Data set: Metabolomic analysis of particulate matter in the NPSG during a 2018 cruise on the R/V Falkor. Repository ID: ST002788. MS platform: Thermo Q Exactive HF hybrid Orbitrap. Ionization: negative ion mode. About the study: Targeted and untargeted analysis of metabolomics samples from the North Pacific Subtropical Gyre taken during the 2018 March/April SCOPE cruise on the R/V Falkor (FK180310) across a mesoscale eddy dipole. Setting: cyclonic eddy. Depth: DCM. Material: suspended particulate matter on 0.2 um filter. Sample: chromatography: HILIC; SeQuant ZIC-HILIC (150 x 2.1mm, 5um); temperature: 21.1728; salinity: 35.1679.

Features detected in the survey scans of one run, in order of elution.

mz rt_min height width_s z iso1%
119.034 4.14 1.2e5 11 - -
137.940 4.14 1.2e5 10 - -
191.093 4.14 1.2e5 13 - -
239.140 4.15 1.3e5 7 - -
227.373 4.17 2.1e5 34 - -
373.187 4.17 1.8e5 33 - -
311.169 4.17 1.6e5 18 - -
319.140 4.17 1.3e5 23 - -
194.905 4.18 1.6e5 25 - -
123.044 4.18 1.4e5 5 - -
249.098 4.18 1.3e5 30 - -
122.060 4.18 9.1e4 7 - -
60.869 4.20 5.4e5 16 - -
134.960 4.20 1.2e5 13 - -
117.018 4.20 9.1e4 13 - -
255.088 4.20 8.8e4 5 - -
405.214 4.21 1.4e5 30 - -
78.918 4.21 1.4e5 31 - -
60.974 4.21 1.4e5 13 - -
137.060 4.21 7.9e4 7 - -
61.115 4.23 6.2e5 23 - -
96.984 4.24 1.2e5 10 - -
198.078 4.26 1.4e5 6 - -
165.019 4.26 1.4e5 29 - -
449.240 4.26 1.2e5 19 - -
139.076 4.26 1.2e5 27 - -
185.118 4.26 1.0e5 10 - -
61.036 4.28 2.6e5 38 - -
431.229 4.28 9.8e4 6 - -
315.145 4.29 2.4e5 30 - -
261.135 4.29 1.3e5 24 - -
137.940 4.29 1.2e5 7 - -
164.071 4.29 1.2e5 7 - -
365.182 4.29 1.1e5 5 - -
317.124 4.29 8.0e4 7 - -
150.055 4.29 7.9e4 7 - -
60.974 4.31 2.3e5 13 - -
205.108 4.31 1.2e5 7 - -
93.008 4.31 1.1e5 9 - -
334.160 4.31 1.0e5 8 - -
285.135 4.32 1.3e5 26 - -
61.027 4.34 2.9e5 29 - -
114.019 4.34 1.5e5 11 - -
111.055 4.34 1.5e5 5 - -
359.172 4.34 1.4e5 12 - -
111.019 4.34 1.4e5 7 - -
166.050 4.34 1.3e5 46 - -
72.008 4.34 1.2e5 10 - -
325.184 4.34 1.1e5 12 - -
132.983 4.34 9.8e4 7 - -
562.874 4.35 1.6e5 5 - -
61.004 4.35 1.6e5 12 - -
199.134 4.35 1.6e5 47 - -
345.156 4.35 1.5e5 71 - -
301.166 4.37 1.6e5 23 - -
247.082 4.37 1.3e5 19 - -
260.122 4.37 1.2e5 14 - -
255.124 4.37 9.2e4 7 - -
257.140 4.38 1.9e5 62 - -
185.118 4.38 1.6e5 5 - -
217.072 4.38 1.6e5 28 - -
225.113 4.38 1.3e5 18 - -
203.056 4.38 1.0e5 12 - -
287.150 4.38 9.7e4 5 - -
243.160 4.38 8.7e4 7 - -
61.009 4.40 1.4e5 9 - -
301.130 4.41 1.4e5 33 - -
60.980 4.43 1.7e5 12 - -
61.009 4.43 1.6e5 12 - -
121.065 4.43 1.1e5 5 - -
163.062 4.44 3.4e5 11 - -
133.051 4.44 2.7e5 30 - -
99.019 4.44 2.2e5 6 - -
277.166 4.44 1.6e5 61 - -
119.034 4.44 1.2e5 16 - -
149.046 4.44 1.0e5 7 - -
165.019 4.46 1.3e5 18 - -
191.056 4.46 8.6e4 8 - -
65.013 4.47 5.3e5 7 - -
150.066 4.47 2.7e5 6 - -
363.166 4.47 1.5e5 55 - -
111.019 4.47 1.3e5 25 - -
200.173 4.47 1.3e5 26 - -
161.045 4.47 1.2e5 29 - -
135.067 4.47 1.2e5 7 - -
60.967 4.49 6.6e5 10 - -
61.017 4.49 2.7e5 6 - -
311.169 4.49 1.6e5 45 - -
261.098 4.49 1.6e5 36 - -
101.035 4.50 2.0e5 19 - -
96.008 4.50 1.1e5 17 - -
336.328 4.52 1.6e5 62 - -
64.000 4.52 1.3e5 12 - -
125.899 4.52 1.2e5 16 - -
231.124 4.52 9.7e4 26 - -
61.010 4.53 2.0e5 12 - -
60.974 4.53 1.8e5 16 - -
125.060 4.53 1.3e5 21 - -
185.118 4.55 1.0e5 6 - -
294.904 4.56 1.6e5 5 - -
74.024 4.56 1.4e5 10 - -
134.960 4.56 1.1e5 18 - -
132.983 4.59 1.0e5 20 - -
131.035 4.63 5.0e5 5 - -
105.045 4.63 4.7e5 9 - -
130.040 4.63 4.5e5 7 - -
121.051 4.63 3.8e5 16 - -
186.078 4.63 3.5e5 9 - -
148.051 4.63 3.2e5 11 - -
198.078 4.63 2.4e5 5 - -
162.067 4.63 2.1e5 14 - -
146.071 4.63 2.0e5 15 - -
125.035 4.63 1.2e5 10 - -
239.140 4.63 1.2e5 25 - -
138.066 4.64 1.8e5 14 - -
63.991 4.66 1.7e5 8 - -
146.965 4.67 4.5e5 11 - -
89.023 4.67 3.3e5 5 - -
299.150 4.67 1.4e5 7 - -
203.056 4.69 1.1e5 10 - -
183.066 4.69 1.0e5 8 - -
108.056 4.72 9.2e4 6 - -
405.213 4.73 1.8e5 16 - -
61.017 4.75 1.6e5 7 - -
249.098 4.75 1.2e5 5 - -
92.024 4.76 4.2e5 11 - -
205.108 4.76 1.4e5 11 - -
331.177 4.76 1.3e5 27 - -
61.002 4.78 6.4e5 5 - -
82.029 4.78 3.3e5 6 - -
124.051 4.78 1.8e5 16 - -
301.166 4.78 1.3e5 14 - -
121.040 4.78 9.9e4 5 - -
61.006 4.79 1.4e5 7 - -
151.039 4.79 1.1e5 5 - -
225.113 4.79 1.0e5 6 - -
153.091 4.79 9.5e4 11 - -
345.156 4.81 1.5e5 25 - -
185.118 4.81 1.4e5 26 - -
135.030 4.81 1.4e5 7 - -
100.039 4.81 9.6e4 5 - -
61.027 4.82 3.1e5 51 - -
359.172 4.82 1.1e5 9 - -
60.957 4.84 2.3e5 15 - -
285.135 4.84 1.4e5 14 - -
139.075 4.84 1.1e5 26 - -
261.099 4.85 9.0e4 4 - -
119.034 4.87 1.6e5 56 - -
562.874 4.87 1.4e5 21 - -
61.009 4.88 1.8e5 19 - -
137.940 4.88 1.4e5 52 - -
64.000 4.88 1.2e5 11 - -
125.060 4.90 1.2e5 15 - -
215.837 4.90 1.2e5 8 - -
200.173 4.90 1.1e5 4 - -
60.957 4.94 3.2e5 19 - -
79.956 4.96 1.4e5 16 - -
189.113 4.96 1.2e5 8 - -
255.087 4.96 1.1e5 12 - -
132.983 4.98 8.3e4 11 - -
144.975 4.99 1.1e5 15 - -
125.899 4.99 1.0e5 6 - -
227.367 5.01 2.0e5 13 - -
96.984 5.01 9.0e4 9 - -
131.035 5.02 6.2e5 7 - -
136.051 5.02 6.1e5 6 - -
68.013 5.02 5.9e5 6 - -
130.040 5.02 5.8e5 7 - -
148.051 5.02 5.7e5 9 - -
120.056 5.02 5.6e5 4 - -
82.029 5.02 5.3e5 4 - -
105.045 5.02 5.1e5 4 - -
121.051 5.02 5.0e5 6 - -
133.051 5.02 5.0e5 5 - -
171.067 5.02 4.8e5 4 - -
118.040 5.02 4.7e5 6 - -
122.035 5.02 4.7e5 6 - -
123.055 5.02 4.7e5 6 - -
157.051 5.02 4.6e5 4 - -
65.997 5.02 4.6e5 20 - -
186.078 5.02 4.5e5 6 - -
150.066 5.02 3.9e5 7 - -
163.062 5.02 3.9e5 5 - -
110.035 5.02 3.7e5 6 - -
111.055 5.02 3.4e5 4 - -
147.066 5.02 3.2e5 4 - -
138.066 5.02 3.1e5 12 - -
95.024 5.02 2.9e5 15 - -
108.019 5.02 2.8e5 7 - -
114.019 5.02 2.7e5 7 - -
111.019 5.02 2.4e5 7 - -
100.039 5.02 1.6e5 21 - -
74.024 5.02 1.6e5 6 - -
96.008 5.02 1.2e5 11 - -
135.030 5.02 9.6e4 6 - -
60.974 5.04 1.8e5 45 - -
299.114 5.04 8.4e4 6 - -
114.935 5.05 6.1e5 51 - -
60.870 5.05 6.0e5 13 - -
64.000 5.05 1.4e5 11 - -
